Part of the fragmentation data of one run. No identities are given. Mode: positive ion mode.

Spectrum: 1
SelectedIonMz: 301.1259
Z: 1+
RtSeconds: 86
ms2:
  - mz: 70.0655
    intensity: 11
  - mz: 81.9910
    intensity: 5
  - mz: 102.0915
    intensity: 12
  - mz: 131.8403
    intensity: 5
  - mz: 301.1246
    intensity: 100

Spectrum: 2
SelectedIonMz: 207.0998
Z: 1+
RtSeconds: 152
ms2:
  - mz: 84.9600
    intensity: 10
  - mz: 149.0601
    intensity: 21
  - mz: 164.0492
    intensity: 5
  - mz: 184.9697
    intensity: 28
  - mz: 207.0994
    intensity: 100

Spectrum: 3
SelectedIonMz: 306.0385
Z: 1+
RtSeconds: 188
ms2:
  - mz: 62.9821
    intensity: 11
  - mz: 65.0225
    intensity: 5
  - mz: 116.9924
    intensity: 38
  - mz: 228.2670
    intensity: 6
  - mz: 306.0382
    intensity: 100

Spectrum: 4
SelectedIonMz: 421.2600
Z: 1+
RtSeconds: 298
ms2:
  - mz: 95.9322
    intensity: 5
  - mz: 145.8174
    intensity: 5
  - mz: 171.8434
    intensity: 5
  - mz: 421.2640
    intensity: 100

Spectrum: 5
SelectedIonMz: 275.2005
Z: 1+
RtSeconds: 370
ms2:
  - mz: 57.0703
    intensity: 11
  - mz: 69.9780
    intensity: 8
  - mz: 70.0657
    intensity: 9
  - mz: 71.0859
    intensity: 8
  - mz: 79.0545
    intensity: 10
  - mz: 93.0704
    intensity: 13
  - mz: 95.0856
    intensity: 13
  - mz: 105.0695
    intensity: 13
  - mz: 119.0861
    intensity: 19
  - mz: 133.1010
    intensity: 16
  - mz: 142.0961
    intensity: 9
  - mz: 256.2629
    intensity: 18
  - mz: 257.1873
    intensity: 10
  - mz: 275.2003
    intensity: 100

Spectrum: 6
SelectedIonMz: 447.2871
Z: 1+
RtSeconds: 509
ms2:
  - mz: 50.9173
    intensity: 4
  - mz: 98.9843
    intensity: 27
  - mz: 155.0105
    intensity: 72
  - mz: 183.0420
    intensity: 100

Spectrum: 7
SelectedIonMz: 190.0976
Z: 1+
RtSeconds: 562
ms2:
  - mz: 107.0605
    intensity: 11
  - mz: 148.0867
    intensity: 14
  - mz: 149.0236
    intensity: 14
  - mz: 149.0715
    intensity: 9
  - mz: 149.0824
    intensity: 10
  - mz: 190.0950
    intensity: 100

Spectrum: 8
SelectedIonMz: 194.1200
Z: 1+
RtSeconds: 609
ms2:
  - mz: 58.0657
    intensity: 30
  - mz: 108.9574
    intensity: 6
  - mz: 135.0443
    intensity: 67
  - mz: 184.9288
    intensity: 8
  - mz: 194.1171
    intensity: 100

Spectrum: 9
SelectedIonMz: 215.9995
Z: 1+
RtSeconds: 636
ms2:
  - mz: 87.9771
    intensity: 100
  - mz: 92.9463
    intensity: 4
  - mz: 173.9891
    intensity: 47

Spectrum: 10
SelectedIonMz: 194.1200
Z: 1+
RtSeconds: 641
ms2:
  - mz: 58.0657
    intensity: 21
  - mz: 87.9771
    intensity: 20
  - mz: 93.0244
    intensity: 6
  - mz: 135.0444
    intensity: 76
  - mz: 194.1169
    intensity: 100

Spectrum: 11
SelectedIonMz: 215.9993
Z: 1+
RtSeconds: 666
ms2:
  - mz: 50.4632
    intensity: 4
  - mz: 50.5816
    intensity: 5
  - mz: 59.2972
    intensity: 5
  - mz: 87.9772
    intensity: 100
  - mz: 127.4447
    intensity: 5
  - mz: 128.3914
    intensity: 5
  - mz: 173.9890
    intensity: 34

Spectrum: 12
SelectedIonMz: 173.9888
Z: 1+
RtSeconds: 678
ms2:
  - mz: 54.0225
    intensity: 16
  - mz: 132.0809
    intensity: 100

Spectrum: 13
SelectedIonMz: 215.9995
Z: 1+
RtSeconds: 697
ms2:
  - mz: 53.0272
    intensity: 3
  - mz: 79.0879
    intensity: 4
  - mz: 87.9772
    intensity: 100
  - mz: 173.9887
    intensity: 39

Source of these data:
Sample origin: Mus musculus
Mass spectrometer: Q Exactive
Preparation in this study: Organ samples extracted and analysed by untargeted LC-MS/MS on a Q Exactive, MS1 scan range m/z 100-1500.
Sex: female
Material: lung
Data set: ABX 3D Mouse Plates 22-28
Tags: 3DMouse
